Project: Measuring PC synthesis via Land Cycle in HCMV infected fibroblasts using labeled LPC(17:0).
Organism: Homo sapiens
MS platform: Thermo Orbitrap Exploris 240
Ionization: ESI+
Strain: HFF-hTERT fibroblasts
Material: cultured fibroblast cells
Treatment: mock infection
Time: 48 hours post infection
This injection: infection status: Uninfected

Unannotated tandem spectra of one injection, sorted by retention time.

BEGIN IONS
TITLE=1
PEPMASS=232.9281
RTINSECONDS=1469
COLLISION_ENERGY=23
232.9277 78
209.9999 72
141.0957 70
88.9783 100
52.9139 66
END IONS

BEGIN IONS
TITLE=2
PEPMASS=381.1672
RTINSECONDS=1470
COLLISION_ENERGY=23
381.1674 100
269.1250 6
202.0895 9
151.9938 5
90.0711 5
76.9082 5
59.9665 5
END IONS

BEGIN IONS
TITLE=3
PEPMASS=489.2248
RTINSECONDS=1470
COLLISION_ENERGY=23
489.2249 100
449.4351 4
418.9936 6
342.9743 5
181.8854 5
139.8391 5
126.1194 5
103.0294 5
96.0616 4
END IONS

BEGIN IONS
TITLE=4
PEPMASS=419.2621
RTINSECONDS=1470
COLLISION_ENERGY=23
360.1817 86
312.7390 100
149.0685 99
88.9781 98
82.9052 92
58.9346 81
END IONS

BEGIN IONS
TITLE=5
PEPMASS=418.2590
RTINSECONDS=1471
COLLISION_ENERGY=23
356.1442 56
344.4119 52
330.7635 51
228.9730 85
228.9583 100
169.1071 43
52.0775 48
END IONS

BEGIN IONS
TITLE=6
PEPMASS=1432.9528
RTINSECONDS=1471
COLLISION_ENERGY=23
1331.3276 86
991.1803 91
945.9983 95
781.3514 97
236.0933 100
148.8614 99
END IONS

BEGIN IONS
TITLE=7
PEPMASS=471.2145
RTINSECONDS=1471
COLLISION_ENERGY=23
471.2142 100
309.9532 17
304.0885 18
286.7213 18
251.1666 17
240.8559 20
239.2407 18
229.2741 15
228.9607 70
75.9074 19
75.0344 17
END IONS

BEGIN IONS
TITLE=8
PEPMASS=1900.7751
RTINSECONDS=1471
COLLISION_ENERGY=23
392.0169 92
288.9297 100
219.9920 90
152.0511 87
END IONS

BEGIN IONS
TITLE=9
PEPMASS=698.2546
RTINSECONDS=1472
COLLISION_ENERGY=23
557.3397 99
500.5556 100
386.0182 90
145.1609 82
128.1659 95
127.9273 82
END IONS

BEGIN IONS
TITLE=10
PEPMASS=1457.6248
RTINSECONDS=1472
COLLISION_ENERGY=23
840.1346 76
661.5067 71
624.3755 80
552.3951 69
369.4421 73
281.7947 73
250.8181 66
228.9651 100
END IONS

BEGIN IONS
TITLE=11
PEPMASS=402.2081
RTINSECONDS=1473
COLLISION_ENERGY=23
329.3432 22
324.3658 22
260.8770 24
228.9689 100
204.0277 27
151.9069 26
END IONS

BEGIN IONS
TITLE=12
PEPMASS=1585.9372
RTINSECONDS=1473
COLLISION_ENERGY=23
1297.3401 93
893.6270 86
831.0585 78
474.6328 81
458.0490 90
338.5458 100
END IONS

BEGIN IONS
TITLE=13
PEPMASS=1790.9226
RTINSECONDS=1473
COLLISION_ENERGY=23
1593.1942 97
1051.1741 87
709.6406 84
579.7711 92
495.7794 92
457.9288 89
369.7646 82
325.0188 88
301.8751 100
301.5135 90
203.5834 95
167.0867 83
159.7923 74
151.4197 79
END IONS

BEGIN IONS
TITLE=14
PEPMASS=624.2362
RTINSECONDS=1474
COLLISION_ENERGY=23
515.1196 81
343.2848 79
335.6577 82
306.9324 89
191.0782 100
113.8879 80
106.1322 74
70.8932 71
END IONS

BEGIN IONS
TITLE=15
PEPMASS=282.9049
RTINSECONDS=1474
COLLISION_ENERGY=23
229.2313 26
228.9620 100
202.0894 49
135.1624 27
91.0959 21
END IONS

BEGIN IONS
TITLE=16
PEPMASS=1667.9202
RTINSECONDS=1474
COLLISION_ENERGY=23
1567.8845 24
1150.3569 25
1102.4088 25
818.4027 23
740.9039 26
558.1915 22
422.6315 28
355.9015 24
344.2398 22
277.7735 22
241.8540 20
228.9659 100
END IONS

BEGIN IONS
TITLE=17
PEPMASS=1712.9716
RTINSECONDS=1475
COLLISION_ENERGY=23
1508.8799 55
639.7479 52
636.5343 53
487.4775 60
279.1667 53
202.0894 100
180.2049 61
END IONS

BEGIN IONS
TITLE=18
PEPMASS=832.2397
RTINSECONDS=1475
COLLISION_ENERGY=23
756.1488 10
691.7811 10
553.1666 10
503.1078 12
429.0899 25
411.7692 12
355.0692 100
309.1348 12
299.0615 35
281.0503 20
239.0941 18
228.9654 13
221.0844 15
188.1346 10
END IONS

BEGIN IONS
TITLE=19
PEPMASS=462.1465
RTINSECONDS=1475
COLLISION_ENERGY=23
378.8412 22
365.9374 23
242.2724 21
210.0125 21
202.0776 100
99.1057 18
98.0602 18
69.9978 24
51.0202 23
END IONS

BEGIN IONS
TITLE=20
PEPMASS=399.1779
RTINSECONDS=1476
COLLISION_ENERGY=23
399.1779 100
304.6963 2
300.9385 2
252.8667 2
241.1078 3
240.2357 2
202.0775 12
193.1675 2
END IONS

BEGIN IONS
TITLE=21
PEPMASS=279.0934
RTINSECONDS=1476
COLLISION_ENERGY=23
279.0933 100
228.9653 6
202.0779 37
198.8963 5
88.9784 6
END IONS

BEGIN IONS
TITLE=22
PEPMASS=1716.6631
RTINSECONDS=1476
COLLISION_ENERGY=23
1540.8364 18
1425.0408 15
1154.1382 16
1092.7579 14
388.5912 18
260.3282 17
202.0781 100
177.1597 13
END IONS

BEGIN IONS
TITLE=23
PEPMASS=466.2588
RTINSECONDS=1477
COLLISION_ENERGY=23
436.6966 18
284.7511 16
202.0778 100
169.1534 20
157.8376 18
118.0483 19
87.9776 16
END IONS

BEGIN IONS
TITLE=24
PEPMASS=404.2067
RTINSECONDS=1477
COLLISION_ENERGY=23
372.0473 21
304.7607 23
303.9046 25
228.9661 47
202.0780 100
197.9862 24
190.1049 20
188.8273 21
128.9259 23
76.8879 19
63.0908 20
50.0346 19
END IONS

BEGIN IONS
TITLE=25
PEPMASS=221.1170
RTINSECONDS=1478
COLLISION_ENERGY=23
221.1174 100
202.0777 22
90.9767 20
79.0298 4
66.9666 4
END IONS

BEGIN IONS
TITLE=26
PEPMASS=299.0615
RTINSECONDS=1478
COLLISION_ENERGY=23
296.3622 22
225.1279 29
224.9737 19
203.0816 20
202.0780 100
141.8652 21
76.0387 23
END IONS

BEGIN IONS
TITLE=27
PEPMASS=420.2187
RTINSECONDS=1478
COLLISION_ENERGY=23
242.9171 20
228.9692 26
202.0775 100
151.8710 20
83.9984 19
64.9276 20
END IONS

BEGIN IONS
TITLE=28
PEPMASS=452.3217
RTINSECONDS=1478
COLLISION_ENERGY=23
444.2988 16
205.2078 15
202.0781 100
104.0083 15
88.9783 16
END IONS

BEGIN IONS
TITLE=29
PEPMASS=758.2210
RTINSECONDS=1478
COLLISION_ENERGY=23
758.2181 9
704.7100 6
545.8397 6
503.1064 72
429.0884 63
415.0362 54
359.0284 45
355.0696 46
341.0185 15
318.8309 5
299.0618 100
281.0505 40
264.8371 5
239.0953 23
225.0433 16
221.0846 20
202.0896 10
189.1365 5
167.0556 18
149.0454 14
107.9668 8
80.9482 6
END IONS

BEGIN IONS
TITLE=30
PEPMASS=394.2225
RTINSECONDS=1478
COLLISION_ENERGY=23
228.9632 100
192.8183 21
113.8879 20
78.0740 22
END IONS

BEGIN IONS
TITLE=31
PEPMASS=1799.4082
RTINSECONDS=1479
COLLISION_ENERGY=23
1172.3503 94
958.7937 82
802.7948 89
493.4584 88
487.1242 91
465.7399 88
265.2646 100
253.0406 87
223.0088 76
207.3436 83
166.4839 88
END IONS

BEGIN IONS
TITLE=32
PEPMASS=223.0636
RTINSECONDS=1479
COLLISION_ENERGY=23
223.0638 100
207.0324 19
55.0200 15
END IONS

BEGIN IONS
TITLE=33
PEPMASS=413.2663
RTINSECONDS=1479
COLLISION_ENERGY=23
413.2672 100
300.8893 23
248.2666 24
52.9710 23
END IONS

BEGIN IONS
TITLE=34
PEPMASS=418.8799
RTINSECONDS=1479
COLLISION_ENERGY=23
201.0574 79
110.0689 100
66.9760 77
51.9801 91
END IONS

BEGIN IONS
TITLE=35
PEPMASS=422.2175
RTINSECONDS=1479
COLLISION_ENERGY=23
354.3179 100
214.0740 91
177.1288 93
72.9236 91
68.8984 90
END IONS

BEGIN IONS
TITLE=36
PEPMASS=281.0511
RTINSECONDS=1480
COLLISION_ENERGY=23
281.0516 100
260.0182 32
243.0042 30
216.0333 26
118.0605 28
66.9021 29
END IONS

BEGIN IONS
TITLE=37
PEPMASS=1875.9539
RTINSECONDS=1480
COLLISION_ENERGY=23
440.7277 37
404.7909 40
260.6531 44
228.9742 85
228.9586 100
219.3224 41
202.0893 80
END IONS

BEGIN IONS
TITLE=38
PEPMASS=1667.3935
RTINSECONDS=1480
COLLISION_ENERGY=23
1665.3186 92
1305.6884 100
573.9592 80
540.3425 74
242.0527 72
END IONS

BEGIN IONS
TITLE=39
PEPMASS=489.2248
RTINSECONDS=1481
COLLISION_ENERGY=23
489.2252 100
415.4864 6
228.9707 8
118.0667 5
103.9756 5
END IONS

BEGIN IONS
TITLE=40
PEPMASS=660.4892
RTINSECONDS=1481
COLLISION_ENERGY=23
644.7406 83
609.4529 94
404.0848 85
333.7923 82
272.0307 82
224.9715 73
152.8689 71
88.9781 100
86.0582 72
END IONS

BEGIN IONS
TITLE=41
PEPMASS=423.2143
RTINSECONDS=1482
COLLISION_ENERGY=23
423.2140 100
310.1133 6
228.9698 9
220.9662 6
105.1091 5
88.9305 5
82.9833 6
79.9927 5
70.9262 6
54.0282 5
END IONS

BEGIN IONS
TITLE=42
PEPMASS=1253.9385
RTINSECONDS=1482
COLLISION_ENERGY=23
937.4174 81
767.5453 100
758.1765 88
735.4578 97
689.2922 94
341.9221 94
340.2980 88
331.1010 86
END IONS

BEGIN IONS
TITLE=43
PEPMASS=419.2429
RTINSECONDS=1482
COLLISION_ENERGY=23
334.7598 90
295.6233 90
212.5383 89
194.5795 96
99.5601 100
77.4543 83
51.9098 82
END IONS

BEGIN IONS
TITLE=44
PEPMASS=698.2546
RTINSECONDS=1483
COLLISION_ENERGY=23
644.1254 56
369.1227 53
295.1033 94
208.2031 55
202.0895 100
161.9752 48
149.0453 58
124.0897 53
118.8730 54
112.1375 54
101.0416 58
END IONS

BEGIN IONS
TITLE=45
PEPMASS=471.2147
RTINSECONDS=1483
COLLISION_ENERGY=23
471.2128 100
330.0228 16
310.3494 12
184.8144 16
182.8615 12
168.2009 13
64.0141 12
END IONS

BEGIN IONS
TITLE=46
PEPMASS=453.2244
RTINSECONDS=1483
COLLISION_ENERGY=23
453.2241 100
187.1716 19
180.8324 21
150.1428 20
133.1027 20
112.1505 24
65.9956 20
END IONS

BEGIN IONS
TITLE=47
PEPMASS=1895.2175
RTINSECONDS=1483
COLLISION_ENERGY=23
1039.9884 97
577.9326 88
424.5999 97
414.4416 83
238.0696 87
234.6292 82
225.7570 100
187.5145 86
181.0699 79
173.0088 90
165.1679 85
END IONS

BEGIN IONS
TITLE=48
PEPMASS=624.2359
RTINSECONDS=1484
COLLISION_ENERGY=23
554.2950 89
290.7758 86
220.2387 92
158.0403 100
117.0170 94
102.0477 97
END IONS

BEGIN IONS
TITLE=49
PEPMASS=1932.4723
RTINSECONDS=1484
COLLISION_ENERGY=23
1190.2699 89
1003.4188 92
705.1683 100
595.3244 86
314.1719 87
308.6486 99
224.3871 88
END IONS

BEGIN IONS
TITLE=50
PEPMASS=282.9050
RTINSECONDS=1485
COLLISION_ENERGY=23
189.9133 63
146.1546 100
66.9461 68
END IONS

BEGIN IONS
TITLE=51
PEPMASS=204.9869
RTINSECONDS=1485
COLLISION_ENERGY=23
204.9868 100
93.9253 13
88.9779 16
END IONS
